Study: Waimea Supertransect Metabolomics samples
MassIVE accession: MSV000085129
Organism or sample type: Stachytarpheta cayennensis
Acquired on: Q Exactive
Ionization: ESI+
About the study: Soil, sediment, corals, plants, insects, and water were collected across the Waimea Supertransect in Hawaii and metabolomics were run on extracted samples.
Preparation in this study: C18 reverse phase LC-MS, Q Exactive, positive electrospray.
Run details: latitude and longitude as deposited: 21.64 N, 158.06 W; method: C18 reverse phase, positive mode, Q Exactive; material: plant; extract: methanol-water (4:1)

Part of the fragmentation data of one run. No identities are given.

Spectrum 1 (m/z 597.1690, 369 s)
mz_array: [553.182, 597.162, 391.115, 498.255, 390.105, 198.976, 310.014, 93.910, 81.076]
intensity_array: [100, 26, 19, 5, 5, 5, 5, 4, 4]

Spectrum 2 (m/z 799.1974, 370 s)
mz_array: [389.099, 228.039, 229.047, 227.031, 593.143, 433.091]
intensity_array: [100, 18, 18, 13, 4, 4]

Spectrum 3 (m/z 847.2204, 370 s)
mz_array: [229.047, 435.105, 230.055, 641.161, 437.124, 91.947, 436.110, 803.224, 228.038, 262.043, 418.699, 257.760, 222.116, 635.399]
intensity_array: [100, 57, 57, 34, 22, 7, 7, 6, 6, 5, 5, 4, 4, 4]

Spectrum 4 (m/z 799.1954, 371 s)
mz_array: [389.099, 228.039, 229.047, 207.065, 593.139, 227.032, 389.147, 594.145, 387.084, 407.112, 117.133]
intensity_array: [100, 19, 13, 10, 9, 7, 7, 5, 5, 4, 3]

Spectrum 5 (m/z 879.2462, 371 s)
mz_array: [229.047, 230.055, 260.065, 259.058, 879.245, 435.105, 436.113, 391.116, 247.058, 310.024]
intensity_array: [100, 50, 23, 20, 16, 12, 10, 6, 5, 4]

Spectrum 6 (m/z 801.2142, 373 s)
mz_array: [389.099, 391.115, 390.108, 757.223, 595.157, 551.167, 628.295, 376.093]
intensity_array: [100, 58, 12, 9, 9, 5, 3, 3]

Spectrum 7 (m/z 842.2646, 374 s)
mz_array: [207.065, 363.086, 175.039, 193.049, 303.065, 381.097, 147.044]
intensity_array: [100, 16, 15, 14, 4, 4, 4]

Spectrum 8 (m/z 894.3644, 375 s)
mz_array: [164.921, 612.361, 732.311, 483.323, 894.370]
intensity_array: [100, 19, 11, 4, 3]

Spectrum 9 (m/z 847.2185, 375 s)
mz_array: [229.047, 230.055, 435.106, 641.167, 437.120, 436.114, 231.064, 789.923, 433.090, 574.603, 206.770, 843.520, 688.615, 247.059]
intensity_array: [100, 75, 56, 27, 26, 9, 8, 7, 7, 6, 6, 5, 5, 5]

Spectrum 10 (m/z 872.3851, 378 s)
mz_array: [304.991, 630.375, 142.938, 590.380, 286.981, 872.379, 104.993, 501.331, 612.355, 792.422, 305.025, 207.065, 681.775, 783.991]
intensity_array: [100, 60, 33, 26, 20, 17, 12, 12, 9, 8, 6, 5, 4, 4]

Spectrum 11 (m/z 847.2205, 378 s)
mz_array: [229.047, 230.055, 435.105, 641.161, 437.120, 436.113, 247.058, 391.116]
intensity_array: [100, 73, 54, 28, 26, 6, 5, 4]

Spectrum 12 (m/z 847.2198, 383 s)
mz_array: [229.047, 230.055, 435.105, 641.163, 437.119, 436.112, 247.058, 310.018, 607.862]
intensity_array: [100, 72, 56, 35, 28, 10, 6, 3, 3]

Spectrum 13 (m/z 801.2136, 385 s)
mz_array: [595.157, 551.168, 563.131, 388.094, 523.172, 390.108, 310.038, 230.057, 630.493, 278.848, 339.383, 206.928, 504.191, 534.142]
intensity_array: [100, 28, 15, 5, 5, 5, 4, 4, 4, 4, 3, 3, 3, 3]

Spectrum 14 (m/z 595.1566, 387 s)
mz_array: [388.091, 389.099, 595.160, 358.835, 518.030, 148.019, 479.791, 128.045]
intensity_array: [100, 66, 19, 4, 4, 3, 3, 3]

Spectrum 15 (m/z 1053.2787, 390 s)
mz_array: [229.047, 230.055, 435.105, 641.163, 437.120, 436.113, 310.052, 433.088, 247.058, 270.074, 782.073, 821.017, 413.092]
intensity_array: [100, 76, 63, 42, 32, 7, 7, 5, 5, 4, 4, 4, 4]

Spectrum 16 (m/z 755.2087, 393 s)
mz_array: [390.107, 755.210, 388.092, 389.099, 642.116, 391.116, 92.957, 216.156, 642.227, 693.664, 79.921, 646.293, 231.245, 137.864]
intensity_array: [100, 43, 30, 6, 5, 4, 4, 4, 4, 4, 4, 4, 4, 4]

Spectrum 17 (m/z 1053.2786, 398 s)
mz_array: [229.047, 230.055, 435.105, 641.162, 437.120, 436.113, 248.066, 391.117]
intensity_array: [100, 70, 63, 35, 28, 7, 5, 4]

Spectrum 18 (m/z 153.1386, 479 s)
mz_array: [153.139, 89.002, 98.008, 117.960, 112.018, 135.970, 101.012, 140.975, 79.997, 100.015, 88.005, 118.968]
intensity_array: [100, 17, 6, 6, 4, 4, 4, 2, 1, 1, 1, 1]

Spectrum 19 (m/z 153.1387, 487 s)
mz_array: [153.139, 89.002, 98.008, 117.960, 112.018, 101.012, 135.970, 140.975, 100.015, 79.997, 88.005, 118.967, 110.016]
intensity_array: [100, 19, 7, 7, 5, 4, 3, 3, 2, 2, 1, 1, 1]

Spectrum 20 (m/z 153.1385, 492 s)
mz_array: [153.139, 89.002, 117.960, 98.008, 112.018, 135.970, 101.012, 140.976, 79.997, 88.005, 100.014, 96.081, 118.967, 110.016]
intensity_array: [100, 16, 7, 6, 4, 3, 3, 2, 1, 1, 1, 1, 1, 1]

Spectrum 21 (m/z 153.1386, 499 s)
mz_array: [153.139, 89.002, 98.008, 117.960, 112.018, 135.970, 101.012, 140.975, 79.997, 88.005, 100.014, 118.967, 112.087]
intensity_array: [100, 16, 6, 6, 4, 3, 3, 2, 1, 1, 1, 1, 1]

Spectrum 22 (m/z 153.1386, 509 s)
mz_array: [153.139, 89.002, 98.008, 117.960, 112.018, 135.970, 101.011, 140.975, 79.997, 100.015, 88.005, 118.968, 112.087, 97.010]
intensity_array: [100, 16, 5, 5, 3, 3, 3, 2, 2, 1, 1, 1, 1, 1]

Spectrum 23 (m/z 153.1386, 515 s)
mz_array: [153.139, 89.002, 117.960, 98.008, 112.018, 101.012, 135.970, 140.976, 100.015, 79.997, 88.005, 118.967, 111.092]
intensity_array: [100, 16, 7, 6, 5, 3, 3, 2, 1, 1, 1, 1, 1]

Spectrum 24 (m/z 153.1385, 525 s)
mz_array: [153.139, 89.002, 98.008, 112.018, 117.960, 135.970, 101.012, 140.975, 79.997, 118.968, 88.005, 100.014, 112.087, 111.092]
intensity_array: [100, 14, 5, 5, 5, 3, 3, 1, 1, 1, 1, 1, 1, 1]

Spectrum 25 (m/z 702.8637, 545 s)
mz_array: [226.951, 158.964, 90.977, 362.926, 430.913, 294.939]
intensity_array: [100, 48, 34, 20, 6, 5]

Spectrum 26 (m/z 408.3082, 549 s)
mz_array: [250.178, 81.019, 94.027, 266.172, 221.175, 178.121, 150.088, 164.104, 136.073, 192.136, 236.162, 248.162, 206.152, 108.042]
intensity_array: [100, 96, 36, 28, 27, 21, 21, 20, 16, 14, 14, 13, 12, 9]

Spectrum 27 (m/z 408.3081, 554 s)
mz_array: [250.177, 81.019, 94.027, 221.175, 178.120, 150.089, 266.172, 164.104, 206.152, 192.135, 136.073, 236.162, 122.058, 248.163]
intensity_array: [100, 92, 37, 29, 19, 19, 17, 17, 17, 14, 9, 8, 8, 8]

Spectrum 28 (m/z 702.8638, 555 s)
mz_array: [226.951, 158.964, 90.977, 362.926, 430.912, 294.939]
intensity_array: [100, 46, 33, 19, 5, 5]

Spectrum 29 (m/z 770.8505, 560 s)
mz_array: [226.951, 158.964, 90.977, 362.926, 430.913, 294.939]
intensity_array: [100, 44, 28, 19, 11, 3]

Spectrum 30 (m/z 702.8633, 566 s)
mz_array: [226.951, 158.964, 90.977, 362.926, 430.914, 294.939]
intensity_array: [100, 43, 33, 17, 5, 4]

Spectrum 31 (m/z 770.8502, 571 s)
mz_array: [226.951, 158.964, 90.977, 362.926, 430.913, 294.940]
intensity_array: [100, 53, 42, 17, 9, 5]

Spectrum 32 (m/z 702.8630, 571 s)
mz_array: [226.951, 158.964, 90.977, 362.926, 430.913, 294.938]
intensity_array: [100, 49, 36, 18, 4, 4]

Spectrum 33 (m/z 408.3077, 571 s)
mz_array: [81.019, 250.177, 94.027, 221.174, 266.172, 150.089, 164.105, 206.152, 192.136, 178.120, 136.073, 108.043, 122.058, 236.161]
intensity_array: [100, 97, 45, 26, 22, 22, 21, 18, 15, 15, 15, 11, 9, 8]

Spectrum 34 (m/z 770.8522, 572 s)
mz_array: [226.951, 158.964, 90.977, 362.926, 430.915, 294.940]
intensity_array: [100, 48, 39, 19, 11, 4]

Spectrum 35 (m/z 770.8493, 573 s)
mz_array: [226.951, 158.964, 90.977, 362.926, 430.912, 294.938]
intensity_array: [100, 49, 36, 22, 12, 4]

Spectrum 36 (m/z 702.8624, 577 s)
mz_array: [226.951, 158.964, 90.977, 362.926, 430.913, 294.939]
intensity_array: [100, 50, 36, 20, 5, 5]

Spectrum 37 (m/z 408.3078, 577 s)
mz_array: [250.177, 81.019, 94.027, 221.175, 178.120, 150.089, 266.172, 164.105, 192.136, 206.152, 136.073, 108.042, 122.058, 222.184]
intensity_array: [100, 88, 42, 34, 20, 17, 16, 13, 12, 10, 10, 9, 8, 8]

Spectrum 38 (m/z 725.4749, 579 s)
mz_array: [725.475, 495.345, 253.120, 615.451, 507.896, 596.909, 279.162]
intensity_array: [100, 24, 19, 2, 2, 2, 1]

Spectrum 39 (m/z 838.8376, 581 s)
mz_array: [226.951, 158.964, 90.977, 362.926, 430.914, 294.939]
intensity_array: [100, 46, 29, 23, 19, 4]

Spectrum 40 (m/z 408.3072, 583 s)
mz_array: [250.177, 81.019, 94.027, 221.175, 150.089, 266.172, 164.105, 206.152, 108.043, 192.136, 236.163, 220.167, 122.058, 136.073]
intensity_array: [100, 84, 36, 24, 16, 16, 14, 11, 10, 10, 10, 9, 9, 9]

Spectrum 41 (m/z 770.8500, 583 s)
mz_array: [226.951, 158.964, 90.977, 362.926, 430.914, 294.938]
intensity_array: [100, 40, 29, 20, 10, 4]

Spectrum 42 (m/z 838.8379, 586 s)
mz_array: [226.951, 158.964, 90.977, 362.926, 430.914, 294.939]
intensity_array: [100, 40, 28, 24, 18, 5]

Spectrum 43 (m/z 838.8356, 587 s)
mz_array: [226.951, 158.964, 90.977, 362.926, 430.913, 294.939]
intensity_array: [100, 40, 28, 23, 18, 4]

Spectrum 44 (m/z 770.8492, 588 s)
mz_array: [226.951, 158.964, 90.977, 362.926, 430.914, 294.938]
intensity_array: [100, 47, 36, 22, 9, 4]

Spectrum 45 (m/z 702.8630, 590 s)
mz_array: [226.951, 158.964, 90.977, 362.926, 430.913, 294.938]
intensity_array: [100, 47, 38, 18, 5, 4]

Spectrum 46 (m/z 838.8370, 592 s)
mz_array: [226.951, 158.964, 90.977, 362.926, 430.913, 294.938]
intensity_array: [100, 41, 24, 24, 19, 5]

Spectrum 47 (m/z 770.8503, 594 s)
mz_array: [226.951, 158.964, 90.977, 362.926, 430.914, 294.939]
intensity_array: [100, 44, 33, 20, 10, 4]

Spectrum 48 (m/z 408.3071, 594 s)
mz_array: [250.177, 81.019, 94.027, 221.176, 192.137, 266.174, 206.152, 150.090, 136.074, 178.121, 164.105, 95.035, 108.042, 122.058]
intensity_array: [100, 81, 35, 23, 20, 20, 20, 19, 18, 14, 13, 10, 9, 8]

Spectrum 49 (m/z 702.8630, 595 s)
mz_array: [226.951, 158.964, 90.977, 362.926, 430.914, 294.938]
intensity_array: [100, 50, 36, 20, 5, 4]

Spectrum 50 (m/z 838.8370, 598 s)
mz_array: [226.951, 158.964, 90.977, 362.926, 430.914, 294.939]
intensity_array: [100, 43, 28, 25, 19, 4]

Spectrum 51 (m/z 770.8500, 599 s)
mz_array: [226.951, 158.964, 90.977, 362.926, 430.913, 294.938]
intensity_array: [100, 47, 33, 21, 11, 3]

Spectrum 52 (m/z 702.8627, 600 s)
mz_array: [226.951, 158.964, 90.977, 362.926, 430.913, 294.938]
intensity_array: [100, 47, 35, 18, 5, 4]

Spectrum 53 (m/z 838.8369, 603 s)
mz_array: [226.951, 158.964, 90.977, 362.926, 430.913, 294.937]
intensity_array: [100, 40, 26, 23, 19, 4]

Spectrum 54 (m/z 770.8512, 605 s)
mz_array: [226.951, 158.964, 90.977, 362.926, 430.913, 294.938]
intensity_array: [100, 45, 35, 19, 11, 5]

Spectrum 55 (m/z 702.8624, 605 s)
mz_array: [226.951, 158.964, 90.977, 362.926, 430.913, 294.939]
intensity_array: [100, 46, 35, 18, 6, 4]

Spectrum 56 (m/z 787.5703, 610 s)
mz_array: [787.568, 279.157, 226.951, 158.964, 243.941, 90.977, 576.176, 447.901, 174.954, 138.055, 91.952, 450.800, 130.968]
intensity_array: [100, 22, 16, 8, 8, 7, 6, 6, 5, 5, 4, 4, 4]

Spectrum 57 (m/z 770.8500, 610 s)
mz_array: [226.951, 158.964, 90.977, 362.926, 430.913, 294.938]
intensity_array: [100, 41, 32, 19, 9, 4]

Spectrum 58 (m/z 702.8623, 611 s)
mz_array: [226.951, 158.964, 90.977, 362.926, 430.914, 294.938]
intensity_array: [100, 46, 35, 21, 6, 5]

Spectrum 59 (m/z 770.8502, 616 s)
mz_array: [226.951, 158.964, 90.977, 362.926, 430.913, 294.938]
intensity_array: [100, 44, 35, 21, 11, 4]

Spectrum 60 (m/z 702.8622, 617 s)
mz_array: [226.951, 158.964, 90.977, 362.926, 430.913, 294.938]
intensity_array: [100, 46, 38, 19, 5, 5]

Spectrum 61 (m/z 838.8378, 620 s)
mz_array: [226.951, 158.964, 90.977, 362.926, 430.913, 294.938]
intensity_array: [100, 41, 29, 23, 17, 4]

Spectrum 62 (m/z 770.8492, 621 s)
mz_array: [226.951, 158.964, 90.977, 362.926, 430.914, 294.940]
intensity_array: [100, 45, 34, 20, 10, 3]

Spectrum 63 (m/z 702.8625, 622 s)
mz_array: [226.951, 158.964, 90.977, 362.926, 430.913, 294.938]
intensity_array: [100, 50, 36, 19, 5, 5]

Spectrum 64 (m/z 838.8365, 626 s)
mz_array: [226.951, 158.964, 90.977, 362.926, 430.913, 294.938]
intensity_array: [100, 44, 27, 24, 18, 5]

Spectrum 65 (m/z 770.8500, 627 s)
mz_array: [226.951, 158.964, 90.977, 362.926, 430.913, 294.939]
intensity_array: [100, 43, 33, 19, 9, 3]

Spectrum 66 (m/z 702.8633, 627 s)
mz_array: [226.951, 158.964, 90.977, 362.926, 430.914, 294.939]
intensity_array: [100, 46, 37, 20, 5, 5]

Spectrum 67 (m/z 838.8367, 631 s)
mz_array: [226.951, 158.964, 90.977, 362.926, 430.914, 294.938]
intensity_array: [100, 44, 27, 26, 20, 4]

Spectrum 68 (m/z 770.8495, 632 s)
mz_array: [226.951, 158.964, 90.977, 362.926, 430.914, 294.938]
intensity_array: [100, 48, 34, 22, 11, 4]

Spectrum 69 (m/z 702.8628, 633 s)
mz_array: [226.951, 158.964, 90.977, 362.926, 430.913, 294.939]
intensity_array: [100, 47, 36, 19, 5, 4]

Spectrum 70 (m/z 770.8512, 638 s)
mz_array: [226.951, 158.964, 90.977, 362.926, 430.914, 294.940]
intensity_array: [100, 42, 31, 20, 10, 4]

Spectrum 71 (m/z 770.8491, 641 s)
mz_array: [226.951, 158.964, 90.977, 362.926, 430.914, 294.940]
intensity_array: [100, 47, 35, 22, 11, 4]

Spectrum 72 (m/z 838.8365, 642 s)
mz_array: [226.951, 158.964, 90.977, 362.926, 430.913, 294.938]
intensity_array: [100, 38, 27, 27, 19, 5]

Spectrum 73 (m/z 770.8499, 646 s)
mz_array: [226.951, 158.964, 90.977, 362.926, 430.913, 294.938]
intensity_array: [100, 43, 33, 22, 9, 3]

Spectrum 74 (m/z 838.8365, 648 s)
mz_array: [226.951, 158.964, 90.977, 362.926, 430.914, 294.939]
intensity_array: [100, 39, 25, 24, 19, 5]

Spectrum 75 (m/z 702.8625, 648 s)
mz_array: [226.951, 158.964, 90.977, 362.926, 430.913, 294.938]
intensity_array: [100, 47, 36, 17, 5, 5]

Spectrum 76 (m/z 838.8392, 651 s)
mz_array: [226.951, 158.964, 362.926, 90.977, 430.913, 294.939]
intensity_array: [100, 40, 27, 26, 21, 6]

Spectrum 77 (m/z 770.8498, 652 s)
mz_array: [226.951, 158.964, 90.977, 362.926, 430.914, 294.939]
intensity_array: [100, 46, 34, 20, 11, 3]

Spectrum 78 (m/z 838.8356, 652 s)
mz_array: [226.951, 158.964, 90.977, 362.926, 430.914, 294.939, 498.902]
intensity_array: [100, 45, 33, 26, 19, 5, 3]

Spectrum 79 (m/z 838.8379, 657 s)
mz_array: [226.951, 158.964, 362.926, 90.977, 430.914, 294.939]
intensity_array: [100, 40, 26, 26, 21, 5]

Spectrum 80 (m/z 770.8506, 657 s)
mz_array: [226.951, 158.964, 90.977, 362.927, 430.913, 294.940]
intensity_array: [100, 49, 38, 18, 9, 4]

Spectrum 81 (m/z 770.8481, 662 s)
mz_array: [226.951, 158.964, 90.977, 362.926, 430.914, 294.939]
intensity_array: [100, 45, 35, 19, 12, 5]

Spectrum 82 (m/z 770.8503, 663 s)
mz_array: [226.951, 158.964, 90.977, 362.926, 430.915, 294.941]
intensity_array: [100, 47, 37, 23, 13, 3]

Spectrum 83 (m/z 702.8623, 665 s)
mz_array: [226.951, 158.964, 90.977, 362.926, 430.914, 294.937]
intensity_array: [100, 45, 32, 18, 6, 5]

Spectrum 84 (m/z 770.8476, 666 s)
mz_array: [226.951, 158.964, 90.977, 362.926, 430.913]
intensity_array: [100, 43, 33, 21, 9]

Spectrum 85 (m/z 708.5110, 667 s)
mz_array: [495.266, 551.328, 607.389, 439.203, 663.452, 383.142, 327.079, 496.270, 497.269, 553.328, 441.212, 200.953, 609.392, 608.397]
intensity_array: [100, 60, 58, 49, 47, 30, 11, 7, 7, 6, 6, 5, 5, 5]

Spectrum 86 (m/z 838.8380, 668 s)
mz_array: [226.951, 158.964, 90.977, 362.926, 430.913, 294.941]
intensity_array: [100, 45, 30, 25, 20, 4]

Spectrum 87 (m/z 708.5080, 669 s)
mz_array: [495.264, 607.390, 551.328, 439.204, 663.454, 383.141, 408.946, 327.079, 497.268, 609.394, 476.935, 553.334, 424.489, 304.150]
intensity_array: [100, 76, 60, 53, 40, 29, 10, 9, 8, 6, 6, 6, 6, 5]

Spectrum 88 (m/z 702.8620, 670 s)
mz_array: [226.951, 158.964, 90.977, 362.926, 430.913, 294.938]
intensity_array: [100, 47, 37, 17, 5, 4]

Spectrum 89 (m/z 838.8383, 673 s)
mz_array: [226.951, 158.964, 90.977, 362.926, 430.914, 294.938]
intensity_array: [100, 44, 30, 23, 17, 5]

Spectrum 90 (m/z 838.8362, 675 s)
mz_array: [226.951, 158.964, 90.977, 362.925, 430.914, 294.938]
intensity_array: [100, 41, 28, 23, 18, 6]

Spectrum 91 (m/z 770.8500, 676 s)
mz_array: [226.951, 158.964, 90.977, 362.925, 430.914, 294.939]
intensity_array: [100, 47, 34, 20, 9, 4]
